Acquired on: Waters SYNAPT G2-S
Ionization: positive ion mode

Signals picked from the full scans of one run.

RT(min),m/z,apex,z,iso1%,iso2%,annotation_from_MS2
0.56,144.993,4.5e3,-,-,-,
0.62,170.093,5.1e4,1,8,-,
0.62,130.087,7.9e3,-,-,-,
0.62,109.077,6.0e3,-,-,-,
0.62,126.103,5.2e3,-,-,-,
0.62,110.072,4.2e3,-,-,-,
0.62,241.130,2.8e3,-,-,-,
0.71,144.103,6.1e6,1,9,-,
0.71,166.085,2.6e5,-,-,-,
0.71,138.056,2.3e5,-,-,-,
0.71,182.058,2.0e5,-,-,-,
0.71,114.067,8.1e4,-,-,-,
0.77,252.972,1.1e4,-,-,-,
0.77,100.076,7.8e3,-,-,-,
0.77,212.103,5.7e3,-,-,-,
0.77,156.078,4.7e3,-,-,-,
0.77,116.071,3.3e3,-,-,-,
0.77,274.954,3.1e3,-,-,-,
0.85,204.123,2.8e4,1,11,-,
0.85,152.032,1.9e4,-,-,-,
0.85,236.999,1.9e4,-,-,-,
0.85,130.051,8.7e3,-,-,-,
0.85,158.118,4.1e3,-,-,-,
0.85,132.988,3.6e3,-,-,-,
0.85,144.067,3.2e3,-,-,-,
0.90,215.017,1.3e5,1,5,1,
0.90,181.073,1.8e4,-,-,-,
0.90,393.982,1.3e4,-,-,-,
0.90,325.053,8.2e3,-,-,-,
0.90,423.008,7.3e3,-,-,-,
0.90,137.046,7.0e3,-,-,-,
0.90,127.040,5.6e3,-,-,-,
0.90,230.990,4.4e3,-,-,-,
0.90,415.965,4.1e3,-,-,-,
0.90,314.085,2.9e3,-,-,-,
0.90,149.022,2.9e3,-,-,-,
0.90,145.050,2.8e3,-,-,-,
0.98,166.073,5.5e4,1,9,-,C6H8N5O+
0.98,220.119,5.0e4,-,-,-,
0.98,201.956,1.1e4,1,9,-,
0.98,182.081,5.8e3,-,-,-,
0.98,193.098,5.4e3,-,-,-,
0.98,384.188,4.6e3,-,-,-,
0.98,148.063,4.5e3,-,-,-,
0.98,153.041,4.0e3,-,-,-,
0.98,149.046,3.7e3,-,-,-,
1.04,160.109,2.1e4,-,-,-,
1.04,247.129,2.1e4,-,-,-,
1.04,146.082,1.9e4,-,-,-,
1.04,344.059,1.1e4,-,-,-,
1.04,118.087,1.1e4,-,-,-,
1.04,136.076,7.1e3,-,-,-,
1.04,262.129,6.2e3,-,-,-,
1.04,110.061,5.9e3,-,-,-,
1.04,180.102,4.4e3,-,-,-,
1.04,230.103,4.1e3,-,-,-,
1.04,165.055,4.1e3,-,-,-,
1.04,367.063,3.9e3,-,-,-,
1.04,119.050,3.8e3,-,-,-,
1.04,123.045,3.8e3,-,-,-,
1.04,383.094,3.4e3,-,-,-,
1.04,269.111,3.1e3,-,-,-,
1.04,184.059,3.0e3,-,-,-,
1.04,222.074,3.0e3,-,-,-,
1.04,240.085,2.8e3,-,-,-,
1.04,190.017,2.8e3,-,-,-,
1.10,357.104,9.0e3,1,20,-,
1.10,379.086,8.7e3,1,15,-,
1.10,150.078,5.2e3,-,-,-,
1.10,122.097,5.2e3,-,-,-,
1.10,284.020,5.1e3,-,-,-,
1.10,199.108,4.9e3,-,-,-,
1.10,252.073,4.8e3,1,19,-,
1.10,216.033,3.7e3,-,-,-,
1.10,181.098,3.2e3,-,-,-,
1.10,306.002,3.2e3,-,-,-,
1.18,231.084,3.1e4,1,9,-,
1.18,241.155,2.1e4,1,17,-,
1.18,341.048,4.2e3,1,15,-,
1.18,253.116,4.0e3,-,-,-,
1.18,121.065,3.6e3,-,-,-,
1.24,185.067,1.4e4,-,-,-,
1.24,157.073,9.3e3,-,-,-,
1.24,129.055,7.3e3,-,-,-,
1.24,256.118,4.4e3,-,-,-,
1.24,125.024,4.3e3,-,-,-,
1.32,174.124,5.2e4,-,-,-,
1.32,144.066,6.7e3,-,-,-,
1.32,260.059,5.2e3,-,-,-,
1.37,229.155,8.7e4,1,11,1,
1.37,154.050,8.6e4,-,-,-,
1.37,153.066,6.1e4,1,8,-,
1.37,120.081,4.0e4,1,8,-,C8H10N+
1.37,151.062,1.7e4,-,-,-,
1.37,276.144,1.2e4,-,-,-,
1.37,343.063,7.5e3,-,-,-,
1.37,136.040,7.0e3,-,-,-,
1.37,173.079,5.0e3,-,-,-,
1.37,103.055,4.7e3,-,-,-,
1.37,175.048,2.9e3,-,-,-,
1.45,218.139,1.7e4,-,-,-,
1.45,260.149,1.3e4,1,16,-,
1.45,182.067,1.3e4,-,-,-,
1.45,203.082,9.7e3,-,-,-,
1.45,239.100,8.8e3,-,-,-,
1.45,166.050,8.4e3,-,-,-,
1.45,184.061,5.2e3,-,-,-,
1.45,186.056,5.2e3,-,-,-,
1.45,311.074,4.2e3,-,-,-,
1.45,261.098,3.6e3,-,-,-,
1.45,251.137,2.7e3,-,-,-,
1.51,407.115,1.4e4,1,18,-,
1.51,257.113,1.3e4,-,-,-,
1.51,168.062,8.5e3,-,-,-,
1.51,221.093,6.2e3,-,-,-,
1.51,232.064,5.0e3,-,-,-,
1.51,175.087,4.9e3,-,-,-,
1.51,130.066,2.9e3,-,-,-,
1.65,262.165,2.8e4,-,-,-,
1.65,249.085,1.2e4,-,-,-,
1.65,150.092,7.3e3,-,-,-,
1.65,374.123,3.7e3,-,-,-,
1.65,185.043,3.5e3,-,-,-,
1.71,180.088,1.7e5,-,-,-,
1.71,167.057,1.1e5,-,-,-,
1.71,367.150,5.3e4,-,-,-,C17H23N2O7+
1.71,303.095,3.7e4,-,-,-,
1.71,152.033,1.5e4,-,-,-,
1.71,231.084,1.5e4,-,-,-,
1.71,223.106,1.4e4,-,-,-,
1.71,110.036,8.1e3,-,-,-,
1.71,381.078,6.9e3,-,-,-,
1.71,171.088,6.8e3,-,-,-,
1.71,183.078,3.4e3,-,-,-,
1.79,327.069,2.4e5,-,-,-,
1.79,120.081,2.0e5,-,-,-,
1.79,121.029,8.6e4,-,-,-,
1.79,129.055,4.8e4,-,-,-,
1.79,166.087,2.7e4,1,11,-,
1.79,302.160,2.7e4,-,-,-,
1.79,401.141,1.8e4,1,20,-,
1.79,248.095,1.2e4,-,-,-,
1.79,163.087,1.2e4,-,-,-,
1.79,184.097,1.1e4,-,-,-,
1.79,165.066,9.0e3,-,-,-,
1.79,211.108,8.9e3,-,-,-,
1.79,274.165,8.6e3,-,-,-,
1.79,118.087,6.3e3,-,-,-,
1.79,325.053,5.7e3,-,-,-,
1.79,204.066,5.5e3,-,-,-,
1.79,245.099,5.5e3,-,-,-,
1.79,192.103,5.2e3,-,-,-,
1.79,171.064,4.1e3,-,-,-,
1.79,138.092,3.9e3,-,-,-,
1.79,291.096,3.8e3,-,-,-,
1.79,126.055,3.7e3,-,-,-,
1.79,169.098,3.5e3,-,-,-,
1.79,240.123,3.1e3,-,-,-,
1.79,219.047,3.0e3,-,-,-,
1.79,180.102,3.0e3,-,-,-,
1.79,131.051,2.9e3,-,-,-,
1.85,198.092,1.7e5,1,14,-,
1.85,247.129,1.5e5,-,-,-,
1.85,197.067,1.1e5,1,8,-,
1.85,201.124,7.3e4,-,-,-,
1.85,346.222,4.0e4,-,-,-,
1.85,279.134,2.3e4,-,-,-,
1.85,229.118,1.3e4,-,-,-,
1.85,269.111,1.0e4,-,-,-,
1.85,170.081,1.0e4,-,-,-,
1.85,227.103,8.5e3,-,-,-,
1.85,367.064,8.3e3,-,-,-,
1.85,221.092,5.8e3,-,-,-,
1.85,222.075,5.5e3,-,-,-,
1.85,208.097,5.0e3,-,-,-,
1.85,196.097,4.7e3,-,-,-,
1.85,217.104,4.7e3,-,-,-,
1.85,299.110,4.3e3,-,-,-,
1.85,164.107,4.1e3,-,-,-,
1.85,175.087,4.0e3,-,-,-,
1.85,178.087,3.7e3,-,-,-,
1.85,150.056,3.7e3,-,-,-,
1.85,212.092,3.6e3,-,-,-,
1.85,194.118,3.5e3,-,-,-,
1.85,253.117,3.3e3,-,-,-,
1.85,218.081,3.0e3,-,-,-,
1.85,224.092,2.8e3,-,-,-,
1.85,209.093,2.8e3,-,-,-,
1.85,182.060,2.7e3,-,-,-,
1.93,207.111,3.5e5,-,-,-,
1.93,181.072,2.7e5,1,9,18,
1.93,151.039,1.0e5,-,-,-,
1.93,188.071,6.1e4,-,-,-,
1.93,281.099,4.3e4,-,-,-,
1.93,399.126,3.9e4,1,18,-,
1.93,132.103,2.9e4,-,-,-,
1.93,124.051,1.8e4,-,-,-,
1.93,197.092,1.3e4,-,-,-,
1.93,255.134,1.3e4,-,-,-,
1.93,277.117,1.2e4,-,-,-,
